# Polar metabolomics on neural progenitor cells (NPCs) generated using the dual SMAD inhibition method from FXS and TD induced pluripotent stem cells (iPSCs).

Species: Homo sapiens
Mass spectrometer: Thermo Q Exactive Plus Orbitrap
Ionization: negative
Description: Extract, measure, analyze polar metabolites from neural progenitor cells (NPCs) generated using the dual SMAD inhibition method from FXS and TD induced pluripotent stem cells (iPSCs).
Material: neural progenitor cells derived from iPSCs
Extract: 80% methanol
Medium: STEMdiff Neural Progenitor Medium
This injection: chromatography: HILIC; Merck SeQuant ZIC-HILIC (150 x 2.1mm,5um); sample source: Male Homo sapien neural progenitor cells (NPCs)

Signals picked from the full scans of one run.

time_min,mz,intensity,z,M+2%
15.97,262.095,1.6e5,-,-
15.97,126.066,1.6e5,-,-
15.97,125.054,1.5e5,-,-
15.99,198.078,9.6e5,-,-
15.99,200.057,7.4e5,-,-
15.99,183.067,5.9e5,-,-
15.99,203.093,5.8e5,-,-
15.99,199.062,5.4e5,-,-
15.99,172.051,4.9e5,-,-
15.99,185.046,4.2e5,-,-
15.99,215.057,3.3e5,-,-
15.99,204.052,2.9e5,-,-
15.99,201.089,2.7e5,-,-
15.99,257.079,2.4e5,-,-
15.99,233.068,2.1e5,-,-
15.99,285.111,2.1e5,-,-
15.99,175.025,2.1e5,-,-
15.99,197.057,1.9e5,-,-
15.99,134.054,1.8e5,-,-
15.99,222.078,1.7e5,-,-
15.99,116.070,1.5e5,-,-
15.99,279.100,1.5e5,-,-
15.99,124.059,1.5e5,-,-
15.99,174.049,1.4e5,-,-
15.99,230.068,4.4e5,-,-
16.01,133.040,1.4e6,-,-
16.01,123.019,1.4e6,-,-
16.01,135.019,7.9e5,-,-
16.01,133.059,6.0e5,-,-
16.01,243.100,4.9e5,-,-
16.01,255.100,4.5e5,-,-
16.01,213.078,4.1e5,-,-
16.01,144.019,3.7e5,-,-
16.01,187.073,3.1e5,-,-
16.01,139.061,2.8e5,-,-
16.01,149.082,2.8e5,-,-
16.01,201.041,2.5e5,-,-
16.01,154.025,2.4e5,-,-
16.01,106.036,2.3e5,-,-
16.01,256.084,2.3e5,-,-
